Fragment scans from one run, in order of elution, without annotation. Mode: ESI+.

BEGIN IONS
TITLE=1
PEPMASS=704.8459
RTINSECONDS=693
703.2255 728
702.9770 645
679.4641 853
621.4201 747
563.3768 607
525.3522 622
505.3360 709
496.3329 871
467.3097 944
447.2953 923
438.2902 999
409.2694 776
389.2531 792
380.2491 619
END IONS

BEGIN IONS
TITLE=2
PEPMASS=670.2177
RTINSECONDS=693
667.4499 399
667.1998 624
666.9589 783
666.7083 999
666.4573 546
653.1822 427
652.9344 648
652.6980 595
605.4100 339
496.3297 329
467.3104 334
460.3034 332
447.2903 395
409.2724 530
END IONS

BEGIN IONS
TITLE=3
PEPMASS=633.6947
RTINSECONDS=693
631.4265 263
631.1774 465
630.9259 675
630.8514 31
630.6722 999
630.4215 591
525.3545 33
518.3450 42
505.3413 44
489.3251 29
438.7873 27
431.2791 28
226.9561 132
90.9816 34
END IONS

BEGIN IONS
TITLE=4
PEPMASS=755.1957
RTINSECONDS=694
755.1862 999
739.9989 29
706.8231 57
706.4899 67
706.1494 54
511.3403 40
505.3309 31
496.3329 46
467.8136 28
467.3082 29
453.2992 33
409.2691 31
395.2525 39
175.1390 34
END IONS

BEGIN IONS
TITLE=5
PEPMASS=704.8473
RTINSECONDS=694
703.2271 716
679.4623 780
621.4182 999
563.3777 641
525.3528 567
505.3361 819
496.3315 808
467.8132 567
467.3120 848
447.2947 856
438.2897 972
409.2704 915
389.2529 718
380.2479 645
END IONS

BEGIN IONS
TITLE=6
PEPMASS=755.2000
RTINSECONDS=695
739.7485 321
706.8181 679
706.4858 984
706.1573 999
482.8146 405
482.3201 434
447.2908 448
438.7912 447
424.2746 356
419.2649 333
409.2669 491
389.2551 351
175.1388 336
99.0859 390
END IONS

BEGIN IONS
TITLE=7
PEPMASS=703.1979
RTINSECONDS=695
700.4684 896
700.2168 999
699.9688 675
679.4592 574
621.4203 526
563.3805 448
505.3363 487
496.3322 498
467.3123 645
447.2956 556
438.2895 792
409.2702 599
389.2525 485
380.2480 494
END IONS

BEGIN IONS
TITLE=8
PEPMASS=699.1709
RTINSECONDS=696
681.4647 607
681.2157 887
680.9590 782
679.4648 817
621.4180 632
505.3364 618
496.3301 829
467.3139 855
447.2910 934
438.2883 999
409.2687 723
389.2531 687
380.2485 847
117.0951 689
END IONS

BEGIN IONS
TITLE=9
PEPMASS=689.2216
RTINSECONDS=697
687.4714 406
687.1397 999
686.7988 858
670.7061 408
670.4532 663
670.2017 948
669.9540 466
613.4072 374
606.3934 421
583.3985 375
490.3091 426
461.2947 429
389.2519 457
380.2498 363
END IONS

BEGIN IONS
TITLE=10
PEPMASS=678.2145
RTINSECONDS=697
678.2047 999
675.4482 76
674.7000 127
663.4472 86
613.4078 71
554.3845 73
525.3511 77
496.3307 98
468.3073 79
467.8122 79
439.2814 102
438.2900 76
410.2599 70
381.2385 87
END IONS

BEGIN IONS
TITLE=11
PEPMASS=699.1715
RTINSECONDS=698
695.9691 532
681.4619 597
681.2100 895
621.4160 517
525.3539 500
496.3329 636
467.3091 999
447.2927 996
438.2904 780
409.2665 752
389.2528 619
380.2511 520
233.1767 508
117.0948 588
END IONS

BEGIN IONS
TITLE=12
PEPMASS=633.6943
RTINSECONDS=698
631.9304 41
631.6833 66
631.4244 241
631.1749 366
630.9220 641
630.6729 999
630.4232 566
619.4188 26
496.3319 32
467.3113 33
380.2472 31
226.9574 56
158.9660 40
90.9812 34
END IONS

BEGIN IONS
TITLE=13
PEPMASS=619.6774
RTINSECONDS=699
617.9069 730
617.4092 999
612.9166 389
583.8930 484
583.3958 446
525.8517 468
525.3479 869
496.3289 490
467.3212 376
447.2924 443
438.2867 775
409.2743 629
389.2531 389
117.0945 395
END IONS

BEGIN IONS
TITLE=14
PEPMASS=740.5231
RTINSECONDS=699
737.4953 880
737.2424 559
736.9883 750
525.8498 629
525.3503 644
518.8486 619
489.3294 649
447.2981 554
438.2898 771
433.2824 711
431.2789 999
186.1274 544
117.0951 582
99.0860 649
END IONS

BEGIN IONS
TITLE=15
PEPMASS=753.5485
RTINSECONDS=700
751.2601 465
751.0066 999
750.7614 627
750.5092 878
737.5023 525
706.4885 442
706.1570 438
651.4284 445
511.3326 417
438.2903 449
424.2746 436
395.2567 479
186.1279 406
175.1363 487
END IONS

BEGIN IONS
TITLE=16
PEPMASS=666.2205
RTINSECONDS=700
663.9427 584
663.6871 865
663.4376 932
583.3958 487
554.3729 498
525.3510 475
496.3318 674
467.3076 608
446.2889 517
438.2915 618
409.2665 625
389.2516 472
226.9545 999
175.1368 462
END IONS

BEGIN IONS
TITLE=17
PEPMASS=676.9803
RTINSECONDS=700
675.4501 597
674.2000 999
613.4141 644
526.3436 638
496.3380 907
475.3130 605
467.3126 803
447.2926 695
438.2840 633
410.2578 701
409.2675 668
391.2341 674
380.2487 689
117.0956 755
END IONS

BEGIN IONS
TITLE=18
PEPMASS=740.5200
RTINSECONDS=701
740.5106 999
737.4949 25
737.2405 27
679.4595 38
547.3658 31
496.3335 31
489.3228 41
467.3111 26
447.2956 28
438.2924 43
431.2866 38
409.2716 28
402.2599 25
117.0958 25
END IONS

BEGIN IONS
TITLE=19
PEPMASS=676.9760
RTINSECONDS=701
676.9662 999
675.4484 173
674.4496 241
658.9468 169
656.4540 198
613.4094 167
583.3930 173
554.3672 169
526.3476 168
467.3106 190
460.3005 188
447.2879 286
439.2874 210
438.2918 181
END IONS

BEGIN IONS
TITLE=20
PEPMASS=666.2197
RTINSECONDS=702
666.2098 999
663.6899 169
663.4385 204
612.4174 116
583.8991 110
583.3992 116
554.3701 128
525.3595 125
489.3229 107
475.3124 120
446.2866 159
438.2863 111
402.2618 115
226.9562 165
END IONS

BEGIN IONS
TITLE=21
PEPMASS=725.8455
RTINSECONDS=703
725.8361 999
706.4863 87
706.1547 89
554.8760 37
554.3735 39
525.3535 64
505.3385 48
496.3357 47
467.3126 63
447.2930 44
438.2903 91
409.2741 61
389.2550 48
380.2497 57
END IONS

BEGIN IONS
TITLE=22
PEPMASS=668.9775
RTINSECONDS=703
667.4509 848
667.2001 999
667.1273 46
666.9493 815
666.7096 243
666.4598 371
666.2099 428
665.9573 300
554.3786 42
504.3301 44
496.8400 42
475.3138 39
409.2670 47
226.9552 58
END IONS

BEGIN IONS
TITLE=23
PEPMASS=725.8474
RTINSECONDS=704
706.4916 811
679.4594 654
621.4169 673
525.3570 564
505.3363 818
496.8342 718
496.3332 835
467.3132 999
447.2956 666
438.2913 981
409.7692 538
409.2688 856
389.2549 769
380.2490 621
END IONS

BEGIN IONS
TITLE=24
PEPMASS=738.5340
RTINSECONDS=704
736.9957 999
736.7374 875
736.4918 795
735.4562 474
679.4630 424
665.4419 393
518.3493 368
505.3379 353
467.3119 548
460.3076 625
447.2936 335
438.2896 583
402.2626 403
117.0971 401
END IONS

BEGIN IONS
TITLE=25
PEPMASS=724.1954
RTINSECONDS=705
679.4595 603
563.3774 586
525.3540 474
505.3400 657
496.8353 423
496.3347 724
467.8165 442
467.3114 771
447.2963 623
438.2940 999
409.7759 478
409.2673 628
389.2520 657
380.2515 520
END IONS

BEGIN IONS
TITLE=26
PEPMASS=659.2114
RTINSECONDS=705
657.4379 45
657.1906 82
656.9454 153
656.7922 23
656.6934 424
656.4429 808
656.1929 999
655.9398 519
525.3536 56
496.3339 28
438.2958 22
395.2546 27
389.2589 26
226.9525 42
END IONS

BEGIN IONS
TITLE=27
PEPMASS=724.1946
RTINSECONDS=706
721.1633 520
679.4623 770
621.4207 633
563.3798 600
525.3534 596
505.3394 556
496.3342 884
467.3132 999
447.2921 650
438.2910 801
409.2687 939
389.2516 554
380.2502 659
117.0970 694
END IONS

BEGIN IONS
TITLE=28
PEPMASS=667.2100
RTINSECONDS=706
612.4186 549
554.3786 501
525.3539 777
505.3353 470
496.3306 905
489.3275 541
482.3138 489
467.3120 999
438.7952 471
438.2909 755
417.2698 484
409.2722 629
380.2459 563
226.9554 849
END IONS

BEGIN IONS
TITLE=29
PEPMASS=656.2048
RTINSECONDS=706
569.3825 603
540.3623 803
533.3427 635
496.3351 999
482.3159 649
475.3091 603
438.2913 735
417.2621 592
409.2671 910
395.2585 796
380.2453 606
374.2335 617
216.9260 621
117.0959 703
END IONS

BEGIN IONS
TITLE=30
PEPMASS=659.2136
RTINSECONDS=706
657.1944 76
656.9429 190
656.6949 464
656.4420 772
656.1929 999
655.9394 512
655.8635 24
496.3395 37
467.3136 25
453.2944 24
424.2798 28
371.2433 32
226.9522 22
175.1353 29
END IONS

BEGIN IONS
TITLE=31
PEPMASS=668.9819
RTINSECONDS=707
667.4509 770
667.1989 999
666.9490 654
666.7138 197
666.4601 364
666.2092 431
665.9563 375
656.4362 36
655.9417 35
583.3994 45
467.3117 41
417.2676 33
409.2704 37
158.9696 36
END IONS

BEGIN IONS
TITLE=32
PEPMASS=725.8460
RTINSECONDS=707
679.4589 705
621.4180 775
563.3755 602
525.3535 550
505.3349 546
496.3314 899
467.8132 642
467.3116 999
447.2962 780
438.7941 600
438.2897 931
409.2690 880
389.2519 690
186.1280 579
END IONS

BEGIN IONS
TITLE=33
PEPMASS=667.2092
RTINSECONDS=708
554.3757 701
525.3571 999
518.3452 504
496.8316 562
496.3289 709
489.3160 486
467.3107 809
447.2943 530
446.2874 592
438.2869 598
409.2706 915
402.2643 517
389.2489 489
226.9538 936
END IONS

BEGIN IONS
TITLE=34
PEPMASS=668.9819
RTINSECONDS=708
667.4476 781
667.1979 999
666.9482 708
666.7092 268
666.4574 348
666.2080 444
665.9583 326
554.3754 35
525.3564 38
496.3347 37
467.3139 37
409.7725 34
409.2713 39
226.9540 87
END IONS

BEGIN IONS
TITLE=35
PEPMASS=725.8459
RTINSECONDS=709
679.4617 632
621.4201 487
563.3790 502
525.3518 645
505.3365 550
496.3321 665
467.3123 943
447.2941 662
438.7928 405
438.2904 999
409.2693 617
389.2528 477
380.2467 455
117.0960 376
END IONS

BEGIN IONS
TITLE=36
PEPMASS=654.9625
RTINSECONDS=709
652.4362 999
651.4281 902
598.3989 753
569.3811 708
548.3574 641
540.3520 723
511.8390 786
482.3146 869
467.3136 839
453.2980 760
438.2893 869
431.2831 727
424.2784 727
395.2533 879
END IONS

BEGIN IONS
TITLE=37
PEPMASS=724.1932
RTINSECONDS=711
679.4640 629
621.4188 544
563.3770 624
525.3541 632
505.3371 550
496.3342 716
467.3134 999
447.2946 596
438.7939 445
438.2902 916
409.2668 652
389.2537 550
380.2497 556
117.0955 497
END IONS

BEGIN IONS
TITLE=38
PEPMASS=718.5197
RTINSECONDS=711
715.2289 398
714.9804 999
679.4588 315
525.3469 360
505.3377 398
496.8368 359
496.3304 471
467.3089 590
447.2964 527
438.2909 536
409.2671 517
389.2539 390
380.2489 469
117.0956 336
END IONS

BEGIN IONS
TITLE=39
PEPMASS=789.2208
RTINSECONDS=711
787.2778 892
740.8543 609
740.5081 711
740.1977 530
737.5126 539
725.8377 999
725.4885 539
621.4167 613
620.4117 539
562.3755 553
447.2938 637
417.2674 548
388.2382 618
359.2261 544
END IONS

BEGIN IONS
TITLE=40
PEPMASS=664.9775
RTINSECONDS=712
645.4411 618
645.1838 908
644.9281 498
612.4086 457
583.3965 474
554.3714 394
525.3528 603
496.3316 562
467.3136 643
447.2895 408
409.2690 471
380.2492 464
351.2306 471
226.9556 999
END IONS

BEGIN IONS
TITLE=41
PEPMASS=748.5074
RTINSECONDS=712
745.5022 114
745.1712 232
744.8278 255
729.0031 46
728.7421 50
727.1800 46
726.8358 230
726.5028 319
726.1716 794
725.8339 934
725.4988 999
706.7295 41
703.9683 44
703.7197 43
END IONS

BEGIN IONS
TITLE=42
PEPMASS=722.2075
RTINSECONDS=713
679.4599 607
621.4197 480
563.3778 497
554.3752 543
525.3511 445
505.3372 658
496.3287 683
467.3124 883
447.2916 664
438.7911 532
438.2875 951
409.2681 999
389.2529 571
380.2469 521
END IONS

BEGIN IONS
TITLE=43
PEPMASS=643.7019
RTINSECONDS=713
641.9088 187
641.4101 451
640.9146 756
640.4099 999
606.9031 207
598.4065 194
562.3663 181
555.3640 204
554.3721 214
547.8620 211
482.3124 175
438.2895 216
373.2394 175
366.2354 180
END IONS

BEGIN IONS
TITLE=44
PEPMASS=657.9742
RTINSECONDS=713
656.4415 785
656.1891 999
655.9396 600
644.9312 33
621.4200 23
583.3980 29
554.3727 38
525.3506 44
496.3312 43
467.3102 28
438.2889 40
431.2863 25
409.2702 42
380.2495 27
END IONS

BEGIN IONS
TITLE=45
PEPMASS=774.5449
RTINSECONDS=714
771.5257 205
726.4959 248
726.1678 453
725.8326 999
725.4971 786
540.3595 236
511.3417 210
482.8189 203
453.2928 196
438.2909 219
395.2591 219
389.2546 221
226.9556 303
157.1068 208
END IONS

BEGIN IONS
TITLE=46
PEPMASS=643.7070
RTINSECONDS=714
641.4200 835
641.1434 209
640.9102 944
640.4181 999
554.3741 200
525.3508 271
518.3451 318
512.3256 186
505.3335 201
402.2656 261
380.2552 208
233.1818 214
176.0671 214
117.0968 256
END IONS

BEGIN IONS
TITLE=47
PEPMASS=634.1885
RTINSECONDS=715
634.1791 999
632.4250 29
631.4041 51
583.4038 22
525.3542 39
496.3368 26
489.3251 22
467.3101 23
460.3059 22
409.7764 23
344.2209 20
226.9541 157
175.1372 28
158.9698 75
END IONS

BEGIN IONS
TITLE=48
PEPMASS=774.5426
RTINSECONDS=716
774.5321 999
726.5056 29
726.1652 60
725.8272 100
725.4986 76
511.3340 36
482.8161 25
482.3242 36
467.3184 25
453.2886 24
409.7688 26
395.2554 45
380.2487 25
226.9555 30
END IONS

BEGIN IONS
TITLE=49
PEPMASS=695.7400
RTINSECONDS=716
693.7189 91
693.4686 402
693.2155 543
692.9667 999
692.7928 48
692.7142 934
692.4647 605
692.2181 52
681.4518 75
670.4557 46
613.4072 48
409.2737 52
226.9549 91
216.9278 51
END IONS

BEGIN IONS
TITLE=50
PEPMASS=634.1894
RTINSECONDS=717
632.4070 326
631.4028 526
612.4139 225
591.3798 217
583.9022 280
548.3600 310
525.3458 225
518.3417 221
467.3128 358
424.2656 242
409.2691 368
380.2464 242
226.9536 999
158.9664 391
END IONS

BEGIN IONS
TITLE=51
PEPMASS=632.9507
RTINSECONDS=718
631.4008 762
630.6699 228
555.3762 251
496.3310 260
489.8296 253
467.3112 313
447.2959 365
438.2925 391
424.2738 488
402.2556 230
389.2508 228
226.9559 999
158.9702 594
90.9815 237
END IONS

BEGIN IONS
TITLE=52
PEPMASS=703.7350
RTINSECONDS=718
641.9387 287
612.4147 274
569.3853 284
547.3588 295
526.3425 282
497.8304 268
467.3091 380
447.2897 287
438.2868 280
409.2687 299
395.2532 282
226.9540 999
175.1393 293
117.0964 284
END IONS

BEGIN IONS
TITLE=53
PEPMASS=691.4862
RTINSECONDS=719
689.7152 488
689.4504 999
688.9501 540
621.4028 488
583.3932 674
526.3404 563
525.3547 418
496.3294 709
467.3073 447
447.2979 493
439.2786 502
226.9533 543
117.0971 656
87.0501 505
END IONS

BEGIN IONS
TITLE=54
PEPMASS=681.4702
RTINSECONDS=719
679.4474 371
678.9559 314
678.7151 267
678.4490 999
678.2070 715
677.9588 674
677.7037 293
667.4456 322
666.7034 263
666.4535 324
666.2080 407
613.8963 290
439.2802 312
352.2164 316
END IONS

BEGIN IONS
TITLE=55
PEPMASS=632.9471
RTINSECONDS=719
631.4031 560
583.3878 252
577.3862 240
554.8791 286
554.3722 234
548.3611 377
525.3387 383
496.8318 381
496.3303 272
467.3063 395
461.2905 300
226.9541 999
158.9675 556
117.0962 379
END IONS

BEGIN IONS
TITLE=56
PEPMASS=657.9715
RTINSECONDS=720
656.4386 943
656.1886 999
655.9380 708
645.4395 56
645.1844 80
644.9256 72
554.3695 62
525.3561 52
511.3393 49
505.3303 72
496.3268 105
467.3090 61
447.2866 73
438.2979 49
END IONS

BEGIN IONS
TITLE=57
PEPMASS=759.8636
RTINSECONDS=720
759.8541 999
756.9969 36
737.5008 36
723.4725 31
525.3447 34
518.8472 31
491.3249 34
489.3232 43
467.3090 51
460.3029 32
438.2901 30
409.2733 36
389.2542 29
226.9542 37
END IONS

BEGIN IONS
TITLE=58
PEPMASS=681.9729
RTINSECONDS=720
680.4654 628
679.4573 513
678.7038 451
678.4523 612
667.1963 715
666.9529 445
666.4559 999
666.2145 519
555.3661 434
533.3502 497
497.3190 418
453.2971 467
439.2815 448
417.2667 893
END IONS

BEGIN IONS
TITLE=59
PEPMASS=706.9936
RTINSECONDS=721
705.4755 114
704.7219 88
704.4689 306
704.2241 542
703.9713 999
703.7191 774
703.4675 471
703.2267 101
693.2096 119
692.9598 156
692.7156 145
692.4583 164
467.3080 130
226.9536 83
END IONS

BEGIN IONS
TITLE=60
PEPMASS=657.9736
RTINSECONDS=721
656.4405 827
656.1894 999
655.9368 734
655.4341 71
645.1828 67
644.9288 77
612.4128 63
540.3561 81
525.3454 63
496.3336 80
467.3109 69
447.2920 105
438.2887 95
431.2778 63
END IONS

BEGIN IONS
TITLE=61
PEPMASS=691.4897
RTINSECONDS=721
689.4479 744
671.2026 557
670.9475 999
621.4142 657
554.8796 697
540.3604 641
526.3460 693
511.3315 633
505.3274 593
438.2855 732
409.2660 621
226.9531 637
175.1383 796
117.0957 780
END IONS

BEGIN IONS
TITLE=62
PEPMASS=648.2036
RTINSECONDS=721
646.4277 49
646.1866 46
645.9338 204
645.6835 422
645.6203 23
645.4350 754
645.1841 999
644.9326 558
634.4276 46
634.1752 37
633.9342 34
467.3053 21
226.9543 30
117.0958 22
END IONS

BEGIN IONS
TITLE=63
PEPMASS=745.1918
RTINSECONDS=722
745.1813 999
743.5062 73
743.2555 91
743.0042 89
726.5035 60
725.8374 132
725.4949 129
496.3302 87
467.3123 62
447.2947 47
438.2860 59
409.2759 50
380.2474 55
117.0962 63
END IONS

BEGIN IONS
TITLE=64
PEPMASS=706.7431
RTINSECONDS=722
704.9717 81
704.4717 247
704.2241 329
703.9721 757
703.7222 999
703.4729 585
703.2386 102
702.9760 94
693.2188 101
692.9678 124
692.7178 261
692.4645 177
583.3900 60
525.3505 85
END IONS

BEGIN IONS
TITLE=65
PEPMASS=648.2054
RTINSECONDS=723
646.4230 78
646.1920 65
645.9358 203
645.6861 402
645.4362 939
645.1851 999
645.0890 37
644.9323 641
634.6843 32
634.4240 43
634.1821 60
633.9218 42
525.3548 30
226.9563 43
END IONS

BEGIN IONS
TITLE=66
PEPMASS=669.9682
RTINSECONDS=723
667.7037 164
667.4486 421
667.2032 317
666.9543 676
666.7078 733
666.4608 999
666.2089 342
655.9434 90
633.9228 111
591.3908 125
467.3099 95
447.2888 103
431.2804 86
226.9539 236
END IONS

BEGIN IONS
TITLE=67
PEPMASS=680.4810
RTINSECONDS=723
680.4740 373
678.4431 563
678.2044 272
677.9576 319
677.7253 291
677.4635 839
677.4132 999
677.2139 784
676.9662 468
591.3971 273
562.3776 413
555.3741 305
540.3514 254
99.0858 259
END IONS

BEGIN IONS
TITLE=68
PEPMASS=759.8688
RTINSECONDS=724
737.5058 708
679.4538 691
489.3261 940
467.8066 663
467.3104 881
460.3039 859
447.2932 728
438.7883 742
438.2873 750
431.2795 895
409.2648 758
226.9546 999
175.1350 711
87.0494 672
END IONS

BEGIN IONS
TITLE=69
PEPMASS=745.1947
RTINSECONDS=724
743.5063 999
743.2513 694
743.0046 538
737.5094 680
725.8346 591
725.4964 791
554.3748 612
496.3300 612
467.3080 654
447.2933 609
438.2905 994
409.2707 820
389.2531 587
380.2463 573
END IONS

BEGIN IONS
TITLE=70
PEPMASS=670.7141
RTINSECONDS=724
667.9564 489
667.6981 502
667.4478 999
667.2027 769
649.4274 355
620.4172 476
583.4020 375
533.3489 344
504.3264 453
475.3095 461
424.2721 339
388.2488 435
226.9543 424
117.0957 401
END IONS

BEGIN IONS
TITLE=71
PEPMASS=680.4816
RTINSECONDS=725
678.4243 715
677.9583 425
677.7195 506
677.4145 999
677.2186 323
676.9724 363
666.2057 509
659.9424 402
659.7031 302
533.3528 325
525.8557 299
453.2968 316
446.2863 325
175.1365 291
END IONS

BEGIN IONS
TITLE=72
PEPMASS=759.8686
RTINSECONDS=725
756.4865 524
737.5021 554
518.3398 630
505.3354 688
489.3159 652
467.3121 939
460.3022 603
447.2945 758
438.2915 999
431.2814 667
313.2032 577
226.9557 950
186.1289 541
117.0961 592
END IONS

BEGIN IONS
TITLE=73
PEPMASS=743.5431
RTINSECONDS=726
740.7452 869
740.5014 955
740.2488 999
739.9980 612
737.4982 668
525.3499 507
505.3310 566
496.3346 571
467.3095 876
447.2916 634
438.7924 484
438.2909 602
409.2701 711
389.2606 472
END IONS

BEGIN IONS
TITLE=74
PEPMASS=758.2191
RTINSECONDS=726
756.5001 764
754.7590 999
754.5139 743
737.5004 586
621.4215 556
489.3320 682
467.3107 706
460.3013 741
447.2936 539
438.2903 779
431.2842 680
373.2409 603
226.9570 755
99.0858 598
END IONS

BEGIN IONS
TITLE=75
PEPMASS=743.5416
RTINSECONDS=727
740.4929 999
740.2452 882
739.9958 615
737.4989 651
679.4630 511
554.3777 472
525.3546 587
505.3365 520
496.3324 668
467.8118 487
467.3142 718
447.2924 637
438.2906 502
409.2688 513
END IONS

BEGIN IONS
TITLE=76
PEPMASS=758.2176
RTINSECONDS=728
755.0362 544
754.7628 532
754.5113 600
739.9968 659
679.4622 538
525.3525 546
467.3083 544
460.3056 999
447.2954 577
438.2890 598
409.2689 768
226.9556 969
175.1370 768
117.0947 504
END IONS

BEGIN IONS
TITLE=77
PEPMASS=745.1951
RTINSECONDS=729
743.5071 551
743.2590 531
737.5034 641
679.4557 537
621.4213 476
525.3534 533
496.3353 829
467.8140 489
467.3116 999
447.2964 608
438.2916 920
409.2702 686
389.2531 537
380.2480 559
END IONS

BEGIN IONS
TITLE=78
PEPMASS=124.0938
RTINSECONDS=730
124.0912 999
122.1009 296
121.0929 31
120.0851 41
108.0756 24
107.0646 112
106.0695 46
105.0505 26
83.0654 363
END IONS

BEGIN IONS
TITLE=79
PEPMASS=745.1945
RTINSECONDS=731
743.5052 606
743.2554 722
737.5024 782
679.4594 571
621.4196 567
554.3749 617
525.3542 795
496.3325 999
467.8116 623
467.3087 989
447.2947 844
438.2905 898
409.2679 922
380.2478 836
END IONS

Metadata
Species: Mus musculus
Acquired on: impact
Health: Chagas disease (infected)
Material: feces
Treatment: Trypanosoma cruzi infection (CL+Luc)
Extract: 50% methanol
Infection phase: post
Time: day 21 post-infection
Latitude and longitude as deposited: 32.84 N, 117.26 W
Method: LC-MS C18 positive ESI, maXis Impact
Repository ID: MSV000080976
